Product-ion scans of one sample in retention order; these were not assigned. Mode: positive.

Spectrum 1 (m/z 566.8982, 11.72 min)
123.041 23
134.998 30
158.966 673
160.969 49
200.958 41
226.953 999
227.951 163
228.957 40
229.991 25
265.964 30
269.108 52
294.003 70
294.953 41
304.976 52
345.243 55
362.924 27
364.998 33
366.897 41
381.312 28
427.959 48
429.863 50
434.882 38
466.862 48
493.227 27
499.283 48
516.880 32
523.384 30
531.690 22
563.376 29
564.586 42
565.286 60
565.361 44

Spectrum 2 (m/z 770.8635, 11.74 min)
150.132 72
158.965 123
200.965 64
220.922 69
226.952 999
227.955 72
228.948 85
265.957 57
270.980 61
275.053 63
278.901 104
294.941 212
295.931 82
298.044 56
336.231 59
342.887 85
346.998 64
351.024 64
359.973 61
362.926 696
363.023 66
374.853 91
405.302 75
412.198 95
413.253 64
430.912 238
431.922 72
432.925 66
451.136 64
481.789 64
498.904 136
500.884 69
559.857 61
600.851 73
669.269 75
713.672 79

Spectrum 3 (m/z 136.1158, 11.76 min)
78.076 28
94.065 48
103.055 20
104.054 26
106.067 198
107.066 28
108.077 24
115.051 29
117.059 39
118.067 26
118.085 30
119.075 63
120.082 433
121.089 999
121.127 22
122.091 92
133.094 22
134.098 194
134.118 24
136.113 247

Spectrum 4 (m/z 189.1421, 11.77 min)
100.951 79
108.902 85
119.062 96
133.082 109
134.096 999
135.098 111
145.074 111
146.096 137
147.106 109
148.114 115
149.122 583
150.123 199
158.093 124
159.090 126
160.106 117
172.113 102
174.077 77
174.100 98
174.128 98
187.118 100

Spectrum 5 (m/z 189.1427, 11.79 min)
86.912 55
94.078 129
105.054 94
106.906 88
107.085 100
115.049 129
117.060 82
134.098 999
135.107 133
146.096 74
148.119 133
149.120 575
150.126 102
151.101 74
158.103 113
160.112 111
173.112 76
174.125 78
189.142 197

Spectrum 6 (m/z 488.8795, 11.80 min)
116.053 398
147.998 158
150.124 194
158.967 999
162.937 133
171.084 58
200.954 116
209.079 142
216.927 168
218.926 142
223.102 165
226.952 385
230.921 126
263.124 213
281.005 123
283.979 94
298.908 200
308.902 204
354.953 129
406.303 152
455.332 110
456.275 184
486.249 97
487.340 188
487.375 165

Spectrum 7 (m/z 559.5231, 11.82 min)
103.014 50
123.037 54
129.986 80
158.967 75
200.956 90
216.925 132
218.915 77
219.095 50
226.955 121
230.928 28
240.916 55
242.923 81
258.894 67
273.063 41
286.915 75
309.899 74
327.131 74
330.892 38
343.142 37
366.902 61
371.156 53
392.949 75
398.883 112
421.148 55
554.230 31
556.810 53
557.270 53
557.327 84
557.425 67
559.518 999

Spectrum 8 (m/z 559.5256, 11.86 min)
90.977 573
135.007 437
136.119 479
158.965 770
159.973 468
174.955 458
178.995 437
200.952 594
216.926 354
217.123 573
217.933 396
218.923 999
219.039 500
226.956 979
227.955 708
255.122 594
286.982 333
298.920 396
343.230 208
343.281 281
352.928 500
367.125 552
368.889 333
376.844 448
378.909 344
404.284 458
412.464 583
468.316 354
469.186 187
491.278 291
498.837 417
510.047 552
528.824 219
554.079 364
556.278 208

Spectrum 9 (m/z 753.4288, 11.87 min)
158.969 109
192.929 95
216.919 199
226.953 379
309.990 105
336.932 93
352.901 79
366.893 83
402.956 87
404.912 121
406.933 147
419.254 119
420.910 117
423.195 91
428.274 85
430.921 85
447.902 91
485.091 93
514.881 79
527.301 81
534.901 89
543.464 87
579.501 85
615.831 103
616.147 83
685.436 999
686.303 99
686.444 473
687.463 153
688.436 81
691.432 103
709.387 274
711.368 159
711.402 141
712.376 85
734.836 79

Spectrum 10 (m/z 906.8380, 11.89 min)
135.004 133
158.964 108
200.955 101
226.951 805
227.955 98
240.173 112
241.096 87
241.196 98
260.947 103
294.944 267
362.926 419
362.981 136
363.919 145
364.935 108
430.914 999
431.923 105
433.882 108
437.197 108
488.876 103
498.900 353
499.924 136
500.907 150
537.888 94
549.018 84
566.891 463
567.872 84
582.904 98
634.827 98
634.872 208
635.916 101
641.101 89
650.284 105
685.442 91
702.839 110
760.780 138
842.340 94

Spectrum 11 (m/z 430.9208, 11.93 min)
90.978 201
150.127 69
158.966 999
159.021 37
159.971 71
183.001 64
226.951 413
227.953 141
240.074 75
243.062 80
244.072 104
303.015 58
345.287 66
370.114 40
418.680 66
429.149 66
429.310 68

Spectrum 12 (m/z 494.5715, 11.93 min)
159.129 63
162.937 111
198.088 46
200.955 75
225.017 88
231.064 76
239.972 65
293.137 92
302.212 103
336.794 97
360.226 78
370.727 71
492.241 55
494.567 999

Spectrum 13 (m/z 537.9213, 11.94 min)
129.989 438
151.136 104
158.964 408
175.040 137
197.981 154
200.954 999
226.246 150
226.951 274
244.977 117
246.868 250
249.911 207
262.947 124
263.121 100
265.954 184
265.980 140
282.289 117
282.335 180
283.289 177
290.937 137
296.126 67
310.930 120
336.801 90
349.151 120
354.808 104
358.159 187
374.961 124
406.096 127
408.791 150
421.262 140
495.257 124
497.217 104
507.122 87
535.270 104
536.334 90

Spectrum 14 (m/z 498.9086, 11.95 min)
90.977 72
92.981 55
137.057 27
158.965 999
159.968 114
160.969 39
161.095 23
179.070 57
197.078 38
200.792 34
213.078 48
226.953 533
226.995 49
227.955 35
228.957 48
232.002 37
238.947 34
244.961 51
248.952 56
271.109 51
286.921 60
294.942 48
298.917 31
306.221 54
312.152 30
322.876 48
369.153 41
388.892 31
430.060 34
433.302 24
433.949 47
494.416 23
496.254 55
496.574 77
497.359 49

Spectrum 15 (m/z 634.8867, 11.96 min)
158.966 215
159.966 22
165.055 22
200.952 25
226.952 999
227.262 23
227.950 55
230.928 26
232.910 24
248.946 22
255.024 34
256.743 28
265.967 85
270.972 26
286.884 21
294.937 121
295.941 28
345.087 30
354.365 24
362.927 61
364.925 26
370.868 24
379.205 30
430.918 27
444.836 26
451.869 38
466.239 36
486.101 22
505.854 24
514.498 25
565.138 30
566.895 26
567.369 39
618.635 24
632.475 45

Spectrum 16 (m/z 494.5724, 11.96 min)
135.006 478
158.966 999
181.081 418
200.955 487
226.965 265
249.081 461
271.326 512
331.852 265
352.898 342
357.775 418
362.011 367
375.246 282
393.963 418
415.806 367
439.263 290
442.732 367
492.371 333

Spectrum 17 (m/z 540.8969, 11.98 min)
67.972 88
129.987 171
134.972 51
135.004 516
135.028 61
135.065 42
158.965 179
175.111 126
197.984 78
200.954 999
201.186 44
201.952 95
226.957 196
242.187 57
265.960 84
268.957 95
270.978 88
273.135 80
282.291 103
283.278 110
336.921 116
339.087 89
369.187 84
383.120 70
404.896 53
466.891 74
472.325 97
500.291 95
505.307 88
519.071 57
537.587 61
538.815 99
539.231 67

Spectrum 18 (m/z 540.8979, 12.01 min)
129.987 98
132.987 146
135.005 423
158.964 196
160.972 102
197.973 116
200.115 68
200.954 999
201.952 89
202.983 100
204.042 91
226.955 98
227.967 96
265.953 93
266.869 36
267.780 43
270.983 157
294.939 143
301.088 82
301.306 50
330.867 96
356.891 91
403.133 48
472.248 43
473.213 114
537.579 77
538.597 118
539.278 64

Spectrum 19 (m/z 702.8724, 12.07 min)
90.979 47
135.002 73
158.965 129
200.952 43
216.932 37
226.952 999
226.994 42
227.952 112
228.956 41
243.946 39
244.942 38
281.926 30
294.937 175
295.147 29
362.203 26
362.927 241
363.945 36
364.927 30
368.889 29
375.947 40
381.280 36
386.164 34
430.030 35
430.913 50
432.920 26
435.130 35
438.891 26
439.153 28
452.829 30
472.913 28
497.104 31
498.901 49
576.912 45
634.490 27
635.573 34
699.525 29

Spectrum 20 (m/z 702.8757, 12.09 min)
66.081 32
130.050 27
135.005 31
158.964 175
200.963 32
226.952 999
227.959 100
228.958 34
234.918 25
262.144 31
265.963 33
284.912 24
294.941 158
295.941 25
336.195 26
336.932 29
357.161 26
361.931 30
362.925 207
363.929 24
395.169 24
419.246 29
420.902 29
425.212 30
430.849 29
430.919 86
431.908 27
441.213 40
494.575 25
498.895 27
535.854 41
590.084 28
598.857 26
624.400 45
634.496 32
635.368 32

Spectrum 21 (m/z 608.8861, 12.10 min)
128.949 75
129.984 104
135.006 230
158.964 155
197.974 97
198.957 68
200.954 999
201.960 91
202.989 177
217.085 90
226.952 285
229.186 62
232.906 119
239.984 64
250.178 71
265.962 194
267.969 135
268.961 80
269.944 86
270.980 183
271.985 91
306.071 79
336.933 170
378.921 77
419.274 99
420.857 90
421.870 71
471.033 88
496.897 84
515.247 68
531.303 102
539.564 84
576.368 113
582.869 64
606.427 82
607.372 70

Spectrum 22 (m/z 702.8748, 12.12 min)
135.005 90
158.964 221
216.928 89
226.953 999
227.890 46
227.952 50
228.958 40
249.109 39
291.922 53
294.939 93
294.968 42
295.952 35
296.949 52
297.920 42
298.910 35
310.927 36
311.271 52
354.905 42
356.031 48
362.927 238
364.906 34
405.975 39
420.890 31
423.929 54
430.924 179
432.909 34
458.932 49
489.908 31
496.884 35
500.163 48
556.077 42
572.867 46
614.820 38
626.800 38
699.680 37
701.335 50

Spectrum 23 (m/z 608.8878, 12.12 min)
129.990 66
135.005 152
136.012 165
150.122 50
158.970 73
197.982 80
200.020 44
200.831 86
200.954 999
201.015 51
201.048 73
201.950 50
203.065 58
210.928 74
216.921 49
226.953 101
244.962 71
265.963 84
268.938 121
269.961 78
269.993 47
270.981 113
336.930 121
345.990 43
362.917 57
404.917 42
410.249 47
435.891 58
552.549 53
570.954 44
576.364 67
594.284 61
594.493 65
605.412 47
606.896 55
607.328 55

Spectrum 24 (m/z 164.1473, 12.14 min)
91.055 62
93.070 43
94.067 49
96.091 47
103.056 47
106.068 65
107.071 100
108.078 58
113.865 20
115.053 23
117.071 47
118.065 89
120.084 189
121.088 88
122.096 50
124.103 55
134.061 62
134.098 959
134.148 23
135.106 999
136.108 136
136.826 30
146.096 52
147.094 39
148.112 182
148.813 55
149.122 197
150.125 79
164.146 126

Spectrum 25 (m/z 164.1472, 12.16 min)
91.055 56
95.075 53
100.052 56
101.958 40
105.058 44
106.067 45
107.085 70
108.077 62
117.075 52
119.074 96
119.924 42
120.081 114
121.092 129
122.087 48
131.068 46
132.082 112
133.092 36
134.098 752
134.169 23
135.105 999
136.108 206
137.085 32
137.116 53
139.070 63
146.096 61
148.113 141
149.123 235
149.914 25
150.128 72
164.144 282

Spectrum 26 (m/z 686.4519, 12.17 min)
129.997 210
150.129 178
158.969 183
181.094 294
197.978 205
200.949 187
216.929 268
226.951 999
242.956 236
265.966 281
268.948 290
284.952 219
298.916 232
299.918 210
331.174 196
343.226 210
362.927 312
384.169 196
394.326 192
402.265 272
404.906 241
412.876 174
416.974 183
417.259 161
419.017 192
445.952 263
460.920 183
483.261 187
483.922 250
510.307 174
573.880 223
604.803 178
642.818 174
650.856 227
660.830 250
672.866 196

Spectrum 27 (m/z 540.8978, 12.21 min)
129.991 125
130.993 83
135.003 189
197.970 81
200.954 999
201.181 86
201.961 105
209.073 116
226.952 294
253.970 88
258.916 88
265.963 112
266.964 90
267.965 83
268.945 143
270.980 257
271.979 103
283.108 114
294.950 138
310.905 75
333.962 110
336.930 865
338.963 83
339.040 92
351.778 75
362.928 108
366.912 114
401.939 79
404.911 83
434.886 83
472.923 88
489.314 127
498.065 119
535.707 86
538.590 112
539.305 112

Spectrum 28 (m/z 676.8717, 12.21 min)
135.000 240
158.965 265
192.924 126
200.952 999
205.053 114
226.951 467
236.976 104
251.944 96
265.964 114
268.830 124
268.944 151
270.979 599
271.979 106
278.905 116
322.979 94
336.926 574
339.916 116
362.934 119
378.918 96
385.169 92
398.893 114
399.211 109
404.916 378
414.873 99
420.886 114
425.126 109
430.895 94
447.921 94
451.172 116
488.825 101
538.184 92
544.871 119
592.834 126
612.602 146
664.838 92
673.973 190

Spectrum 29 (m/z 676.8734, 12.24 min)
129.986 179
158.966 264
200.956 771
200.992 156
202.964 192
221.968 150
226.952 814
236.933 153
242.951 160
265.963 423
266.971 153
270.979 559
336.929 999
337.938 225
338.962 208
374.950 192
395.894 160
401.938 150
401.970 241
404.923 608
405.923 192
406.952 215
430.909 254
469.924 192
472.905 872
472.945 172
473.908 189
475.107 160
475.142 156
476.184 166
485.290 169
501.879 169
540.898 172
582.871 202
606.328 192
650.875 156

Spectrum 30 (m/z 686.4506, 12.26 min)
135.005 439
165.052 299
197.983 523
226.949 999
242.926 355
267.124 392
268.938 430
282.961 551
344.869 588
345.957 467
351.177 448
362.931 439
368.920 439
370.922 467
404.925 383
414.884 420
416.923 327
417.146 346
434.916 318
464.942 308
469.916 308
472.910 392
474.895 327
479.956 402
480.994 570
540.861 420
540.898 392
542.936 392
598.873 336
619.538 308
626.262 430
666.842 420
670.382 579
683.432 374
684.247 392
684.622 374

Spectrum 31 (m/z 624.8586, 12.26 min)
149.126 211
158.965 162
200.953 211
215.069 146
216.923 360
218.920 328
226.952 999
236.936 126
239.957 149
243.947 126
265.967 175
268.968 130
270.255 136
276.931 178
281.937 126
282.981 143
284.906 159
284.970 133
285.945 130
286.103 185
286.928 191
287.201 120
294.943 143
314.997 159
326.879 149
336.933 130
338.348 133
341.033 126
354.901 140
364.941 123
404.924 195
434.885 140
441.289 130
514.882 211
558.845 140
592.360 156

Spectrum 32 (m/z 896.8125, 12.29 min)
145.962 176
158.964 176
200.955 144
204.059 183
216.926 173
226.953 999
227.958 211
270.978 157
283.982 234
294.939 150
352.893 343
353.912 157
362.927 160
401.943 138
417.939 147
420.888 301
421.904 343
430.911 266
488.900 195
490.870 160
491.897 202
498.894 183
509.261 170
537.925 138
553.115 138
556.880 215
557.890 192
561.114 147
566.890 163
576.034 183
621.837 166
624.883 170
625.885 186
627.253 157
745.840 147
890.136 160

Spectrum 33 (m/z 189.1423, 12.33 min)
130.065 111
132.080 73
134.098 999
134.892 50
135.102 134
138.086 123
146.096 118
147.190 52
148.109 75
149.119 436
150.122 98
159.094 129
173.084 118
173.115 127
174.130 111
175.133 164
176.147 136
181.108 86
189.138 150

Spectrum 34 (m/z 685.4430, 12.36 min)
150.129 396
158.967 514
203.063 534
226.956 999
256.960 445
265.964 435
278.892 445
283.996 584
294.939 356
297.282 386
299.014 386
309.992 406
336.926 900
354.894 445
362.910 386
362.947 366
374.315 366
401.932 564
420.886 386
422.885 445
429.104 732
430.920 673
466.875 356
469.920 435
473.330 594
498.909 386
547.458 435
615.487 396
619.513 880
624.819 406
652.398 584
681.371 416
683.347 445
683.443 416
683.555 406
683.633 485

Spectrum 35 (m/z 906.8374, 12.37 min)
158.967 207
159.966 143
174.940 128
226.954 809
228.951 113
232.898 141
241.158 131
242.939 158
243.127 126
272.984 121
276.951 121
294.936 111
295.941 111
360.869 121
362.928 508
363.938 131
366.916 116
430.913 999
431.926 138
432.922 121
436.881 118
462.880 109
464.843 136
480.903 118
498.816 165
498.851 113
498.901 779
498.994 143
499.915 212
518.855 155
566.888 306
573.167 111
608.883 136
634.872 286
701.218 150
770.870 128

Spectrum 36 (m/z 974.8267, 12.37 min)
135.056 144
158.963 322
226.953 999
227.955 220
231.064 135
294.938 126
294.963 132
304.969 123
313.127 129
362.921 220
363.930 169
385.888 123
394.881 138
404.923 141
430.918 559
433.908 147
435.173 126
464.912 141
474.942 147
488.887 138
498.900 599
499.901 187
562.809 132
566.891 860
567.896 226
572.839 135
618.829 117
633.840 147
634.877 280
670.902 120
702.860 563
702.953 165
757.260 132
763.368 150
841.821 114
898.833 120

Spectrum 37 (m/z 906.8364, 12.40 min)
135.005 96
158.965 298
174.943 137
226.952 488
229.038 101
263.125 96
265.957 101
294.937 221
362.926 512
401.919 125
407.332 106
430.915 999
431.171 96
431.931 118
432.913 108
432.950 142
443.939 154
463.060 103
469.920 127
492.846 108
498.899 480
501.384 101
502.561 118
502.927 142
566.886 245
568.896 127
570.868 110
625.988 106
630.707 113
634.882 293
660.791 96
680.825 96
684.845 120
786.731 110
812.817 101
838.826 154

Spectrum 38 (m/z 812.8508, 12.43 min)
147.152 61
150.129 999
150.193 62
151.136 103
158.970 75
184.073 65
197.982 55
200.954 67
226.952 210
239.966 74
265.010 70
265.964 78
270.976 103
310.920 51
336.928 284
337.932 65
339.975 62
340.030 55
362.919 63
377.038 51
401.948 51
404.914 222
430.922 96
472.426 53
472.907 71
474.932 72
491.165 64
540.891 56
542.783 57
587.989 53
588.419 84
608.913 71
634.878 61
640.869 56
652.891 58
795.200 55

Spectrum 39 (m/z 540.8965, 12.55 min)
103.985 115
115.077 115
129.994 188
132.994 113
135.003 515
158.963 103
200.953 999
201.959 172
202.999 96
209.078 103
220.981 106
222.971 146
226.951 129
265.966 61
268.774 94
270.979 197
276.937 132
308.869 125
349.913 73
353.268 132
366.915 99
376.936 108
432.233 61
495.252 134
538.076 61

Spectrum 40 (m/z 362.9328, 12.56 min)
90.977 163
93.058 81
123.082 122
147.106 71
158.964 999
180.148 114
213.002 81
226.854 66
226.955 165
227.112 46
227.281 58
228.960 56
229.135 122
230.059 399
233.074 74
240.054 114
241.055 114
242.050 112
243.068 153
259.121 160
344.252 74
345.228 114
360.063 61
361.243 64

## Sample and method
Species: Acropora yongei
Instrument: maXis
Method: C18 UPLC, positive ESI, maXis Q-TOF
Material: coral tissue extract
Extract: 70% methanol
Dataset: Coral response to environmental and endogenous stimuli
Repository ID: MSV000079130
